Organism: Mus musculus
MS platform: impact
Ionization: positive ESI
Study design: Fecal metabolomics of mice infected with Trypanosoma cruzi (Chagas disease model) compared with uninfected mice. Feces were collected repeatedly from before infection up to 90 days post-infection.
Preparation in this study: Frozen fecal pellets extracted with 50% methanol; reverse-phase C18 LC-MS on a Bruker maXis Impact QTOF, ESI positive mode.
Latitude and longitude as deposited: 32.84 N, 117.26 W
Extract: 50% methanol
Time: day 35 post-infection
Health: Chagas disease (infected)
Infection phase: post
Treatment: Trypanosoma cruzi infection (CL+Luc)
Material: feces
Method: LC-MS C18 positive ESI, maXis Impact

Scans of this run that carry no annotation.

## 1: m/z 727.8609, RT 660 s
Product m/z	I(rel)
117.096	927
175.138	705
389.253	700
409.269	693
438.290	715
446.284	649
447.293	930
475.309	668
504.329	640
505.335	700
563.378	728
621.420	792
679.461	726
695.456	690
701.816	951
702.149	885
725.488	1000
725.823	988

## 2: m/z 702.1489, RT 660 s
Product m/z	I(rel)
117.096	93
175.138	67
389.253	67
409.269	65
431.283	87
433.279	69
438.291	97
447.294	86
460.304	73
467.310	74
489.325	84
496.330	63
505.335	74
547.366	63
621.420	70
665.445	64
679.461	80
702.150	1000

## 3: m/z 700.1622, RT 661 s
Product m/z	I(rel)
117.096	958
175.137	681
389.254	751
409.268	662
431.282	633
433.278	648
438.288	602
447.295	1000
460.303	773
489.325	638
491.319	682
505.337	796
518.345	604
549.361	591
563.379	690
621.419	855
665.443	749
679.462	718

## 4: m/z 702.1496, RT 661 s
Product m/z	I(rel)
117.095	68
389.253	64
402.262	71
409.270	76
431.283	80
433.279	61
438.290	85
447.293	99
460.304	86
467.313	66
489.325	74
491.322	63
496.332	63
505.335	71
621.419	72
665.445	61
679.459	69
702.149	1000

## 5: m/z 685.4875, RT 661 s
Product m/z	I(rel)
389.253	134
409.272	106
438.291	103
447.295	155
505.335	145
563.377	113
621.420	158
667.457	180
667.790	177
679.461	153
681.954	133
682.132	637
682.204	227
682.465	1000
682.704	117
682.800	504
683.137	284
683.471	109

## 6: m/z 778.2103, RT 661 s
Product m/z	I(rel)
99.085	553
115.080	553
117.096	1000
157.127	520
175.137	889
233.179	558
313.203	436
409.269	438
432.273	437
438.292	420
447.295	658
461.295	428
490.314	437
505.334	490
621.418	511
774.520	635
774.857	650
775.190	573

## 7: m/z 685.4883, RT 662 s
Product m/z	I(rel)
117.096	179
380.250	165
389.253	248
409.270	202
438.292	255
447.297	302
467.311	190
496.335	159
505.339	247
563.379	231
621.419	264
667.461	189
679.463	241
682.133	532
682.203	216
682.467	1000
682.803	490
683.138	275

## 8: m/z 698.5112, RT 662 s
Product m/z	I(rel)
117.097	800
175.138	598
389.253	729
402.262	707
409.270	618
431.282	741
433.280	685
438.292	601
447.295	1000
460.303	594
489.325	726
505.339	708
563.380	623
621.420	749
665.449	611
679.463	750
696.716	588
696.968	629

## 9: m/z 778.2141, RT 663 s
Product m/z	I(rel)
99.086	547
115.081	468
117.096	1000
157.127	499
175.138	883
233.180	553
389.253	441
409.273	390
438.290	434
447.293	500
461.296	458
490.314	396
505.334	430
679.464	419
737.508	406
774.527	380
774.857	600
775.191	406

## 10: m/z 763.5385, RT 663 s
Product m/z	I(rel)
117.096	1000
157.127	715
175.137	867
233.178	540
389.255	498
447.298	523
468.304	546
497.322	483
505.337	559
563.378	490
621.424	538
679.461	541
737.503	435
739.487	444
759.846	618
760.181	885
760.517	826
760.848	467

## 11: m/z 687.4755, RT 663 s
Product m/z	I(rel)
117.096	102
175.137	75
380.251	83
389.253	155
409.270	167
438.293	150
447.295	191
467.312	128
496.333	135
496.834	81
505.338	133
525.355	94
563.378	111
621.420	118
667.460	75
667.793	76
679.465	149
687.476	1000

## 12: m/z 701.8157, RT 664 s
Product m/z	I(rel)
117.096	56
389.253	51
402.262	55
409.271	50
431.283	54
433.279	54
438.290	60
447.296	66
460.304	51
467.313	45
489.324	61
491.321	47
505.337	50
563.379	48
621.420	45
665.445	54
679.462	53
701.816	1000

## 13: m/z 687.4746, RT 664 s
Product m/z	I(rel)
117.096	95
175.138	89
186.129	68
380.249	113
389.255	136
409.269	116
438.292	146
447.296	155
467.312	139
467.814	69
496.334	103
505.338	137
525.355	89
554.375	72
563.377	109
621.421	130
679.462	164
687.475	1000

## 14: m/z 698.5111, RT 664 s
Product m/z	I(rel)
117.096	864
175.138	629
402.262	598
409.270	605
431.283	791
433.280	686
447.296	830
460.306	586
467.313	596
489.324	668
505.336	674
563.380	594
621.418	625
665.447	611
679.462	612
696.464	625
696.715	1000
696.964	712

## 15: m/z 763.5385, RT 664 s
Product m/z	I(rel)
99.086	567
117.096	1000
157.128	574
175.137	947
233.180	549
410.261	486
438.292	542
439.282	552
447.296	727
468.304	621
497.323	548
505.338	691
526.346	594
621.423	642
679.465	654
737.506	725
760.182	618
760.516	494

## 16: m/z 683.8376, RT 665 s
Product m/z	I(rel)
117.096	678
175.138	542
380.250	559
389.255	751
409.271	809
438.290	829
438.792	453
447.297	879
467.312	799
467.814	437
496.334	733
505.339	812
525.354	476
563.377	727
621.421	811
679.462	1000
682.134	552
682.205	438

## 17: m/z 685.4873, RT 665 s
Product m/z	I(rel)
117.096	667
175.137	525
380.249	486
389.253	830
409.271	730
438.293	755
438.793	384
447.295	1000
467.312	669
467.813	431
496.334	541
505.336	929
525.353	405
563.378	767
621.419	862
679.462	971
680.466	335
682.463	497

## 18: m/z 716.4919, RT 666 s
Product m/z	I(rel)
117.096	50
175.138	45
389.253	51
409.270	39
424.273	55
438.292	42
447.297	52
453.295	50
467.314	43
482.318	49
505.335	40
511.337	42
535.346	38
621.420	51
679.463	53
709.471	41
714.484	51
716.491	1000

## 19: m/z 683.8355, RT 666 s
Product m/z	I(rel)
117.096	579
175.137	493
186.129	354
380.250	489
389.254	723
409.271	760
438.290	782
438.793	406
447.296	1000
467.313	783
496.333	607
496.835	347
505.336	858
525.353	500
563.378	743
621.420	739
679.462	955
680.466	418

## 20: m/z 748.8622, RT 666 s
Product m/z	I(rel)
99.086	548
117.096	1000
157.128	552
175.137	598
233.179	501
446.284	536
447.297	714
467.311	610
504.330	533
505.335	476
533.349	455
563.379	569
679.463	495
695.456	578
737.504	678
745.504	715
745.843	634
746.174	508

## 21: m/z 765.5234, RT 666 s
Product m/z	I(rel)
117.096	56
380.247	51
381.236	49
409.268	57
438.291	66
447.294	70
467.310	55
468.304	66
496.333	58
497.324	75
505.338	63
526.347	67
555.364	62
621.420	53
679.463	49
737.503	60
739.481	52
765.524	1000

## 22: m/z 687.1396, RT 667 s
Product m/z	I(rel)
117.096	55
175.137	39
380.249	63
389.253	79
409.270	75
438.291	88
438.792	42
447.295	109
467.312	93
496.332	66
496.835	40
505.337	84
525.354	50
563.378	78
621.419	86
679.461	101
680.466	39
687.140	1000

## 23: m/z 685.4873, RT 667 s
Product m/z	I(rel)
117.096	628
175.138	528
186.129	361
380.249	479
389.254	734
409.270	637
438.292	827
438.792	370
447.295	990
467.312	665
467.814	411
496.332	680
505.337	899
525.354	454
563.378	853
621.419	887
679.461	1000
680.464	373

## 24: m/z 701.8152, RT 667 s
Product m/z	I(rel)
117.096	45
380.249	38
389.253	48
402.263	42
409.270	47
431.284	51
433.280	44
438.291	45
447.295	55
460.305	48
467.313	42
489.324	43
505.336	49
549.363	38
621.420	39
665.448	42
679.461	53
701.816	1000

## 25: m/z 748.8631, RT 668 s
Product m/z	I(rel)
117.096	1000
157.127	549
175.138	818
389.254	651
405.249	614
409.271	561
417.269	603
446.290	698
447.293	845
504.331	573
505.337	627
533.350	679
563.380	547
621.421	619
637.415	496
679.462	782
737.503	645
745.509	523

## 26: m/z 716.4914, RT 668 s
Product m/z	I(rel)
99.086	59
117.097	69
395.256	49
431.285	50
438.291	67
447.295	72
467.312	44
482.315	50
496.327	46
505.335	46
621.416	49
696.713	55
709.472	42
713.988	43
714.238	79
714.489	91
714.731	42
716.491	1000

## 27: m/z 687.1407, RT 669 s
Product m/z	I(rel)
117.096	53
175.138	39
380.249	53
389.254	68
409.271	82
438.292	86
438.794	40
447.296	91
467.312	78
467.815	43
496.333	67
505.337	75
525.354	51
563.379	68
621.421	73
679.462	87
680.464	35
687.141	1000

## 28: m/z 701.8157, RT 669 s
Product m/z	I(rel)
117.097	53
389.256	44
402.262	45
409.270	53
431.283	44
433.279	38
438.292	48
447.295	55
460.305	58
467.312	47
489.323	42
491.321	38
505.335	41
563.376	41
621.421	48
665.446	42
679.460	49
701.817	1000

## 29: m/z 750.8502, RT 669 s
Product m/z	I(rel)
117.096	62
175.138	51
388.248	47
389.253	57
409.270	56
417.268	54
438.290	52
446.290	55
447.297	80
475.309	52
504.331	59
505.336	55
562.372	48
621.418	57
679.464	52
695.458	48
737.505	65
750.850	1000

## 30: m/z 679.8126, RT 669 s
Product m/z	I(rel)
99.086	274
117.097	746
157.127	331
175.137	645
233.179	399
331.214	290
380.251	481
389.255	676
409.271	610
438.292	575
447.296	1000
467.313	635
496.334	499
505.337	854
506.341	269
525.354	351
563.379	800
621.422	817
